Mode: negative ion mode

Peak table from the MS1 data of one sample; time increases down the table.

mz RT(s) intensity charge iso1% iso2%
335.027 482 1.1e5 - - -
348.039 482 1.1e5 - - -
217.016 482 1.1e5 - - -
86.001 482 1.0e5 - - -
162.013 482 9.8e4 - - -
388.983 482 9.0e4 - - -
389.018 482 8.8e4 - - -
228.999 482 6.6e4 - - -
241.218 482 4.7e4 - - -
356.045 482 4.6e4 - - -
143.045 482 4.5e4 - - -
441.015 482 4.5e4 - - -
415.020 482 4.3e4 - - -
442.068 482 4.2e4 - - -
306.066 482 4.1e4 - - -
301.020 482 4.1e4 - - -
377.018 482 4.0e4 - - -
330.981 482 3.9e4 - - -
285.025 482 3.9e4 - - -
355.012 483 4.1e5 1 17 -
277.038 483 3.1e5 - - -
343.013 483 5.9e4 - - -
222.992 483 5.0e4 - - -
379.033 483 3.4e5 - - -
207.015 483 3.1e5 - - -
287.053 483 2.9e5 1 12 11
160.026 483 2.0e5 - - -
170.994 483 1.5e5 - - -
354.016 483 1.3e5 - - -
321.028 483 1.2e5 - - -
384.982 483 1.1e5 - - -
379.069 483 1.0e5 - - -
254.698 483 1.0e5 - - -
276.042 483 9.8e4 - - -
399.042 483 8.3e4 - - -
144.968 483 6.8e4 - - -
134.046 483 6.4e4 - - -
396.045 483 5.6e4 - - -
86.033 483 5.6e4 - - -
277.145 483 5.3e4 - - -
244.939 483 4.9e4 - - -
326.022 483 4.7e4 - - -
306.038 483 4.4e4 - - -
359.042 483 4.3e4 - - -
495.081 483 4.1e4 - - -
413.020 483 4.1e4 - - -
304.049 483 3.6e4 - - -
281.249 483 3.6e4 - - -
351.039 484 4.6e5 1 12 -
362.042 484 4.1e5 - - -
310.050 484 2.5e5 - - -
433.080 484 2.1e5 1 23 -
384.098 484 9.7e4 - - -
399.938 485 4.4e5 - - -
204.999 485 3.3e5 - - -
380.052 485 3.1e5 - - -
380.065 485 2.9e5 1 24 -
133.014 485 2.5e5 - - -
395.065 485 2.5e5 - - -
409.080 485 2.2e5 1 18 -
164.981 485 2.1e5 - - -
333.028 485 1.5e5 - - -
162.970 485 1.4e5 - - -
573.955 485 1.3e5 1 16 -
86.025 485 1.1e5 - - -
134.988 485 9.7e4 - - -
361.058 485 9.1e4 - - -
456.976 485 7.6e4 - - -
404.554 485 7.6e4 - - -
174.989 485 7.5e4 - - -
402.109 485 7.2e4 - - -
333.063 485 6.5e4 - - -
224.941 485 6.2e4 - - -
397.009 485 6.2e4 - - -
425.095 485 4.4e4 - - -
413.074 485 4.4e4 - - -
459.026 485 4.1e4 - - -
354.041 485 4.1e4 - - -
331.068 485 4.0e4 - - -
452.086 485 3.8e4 - - -
388.022 485 3.6e4 - - -
367.070 486 3.3e5 1 8 -
289.038 486 3.2e5 1 14 -
373.063 486 2.8e5 1 15 -
359.024 486 2.4e5 - - -
378.998 486 2.2e5 - - -
76.970 486 2.2e5 - - -
350.073 486 2.0e5 - - -
403.557 486 1.9e5 - - -
156.002 486 1.4e5 - - -
188.020 486 1.3e5 - - -
351.057 486 1.1e5 - - -
365.054 486 1.1e5 - - -
261.942 486 7.4e4 - - -
347.043 486 7.1e4 - - -
87.020 486 6.5e4 - - -
370.064 486 6.2e4 - - -
332.032 486 6.0e4 - - -
494.971 486 5.0e4 - - -
294.084 486 4.9e4 - - -
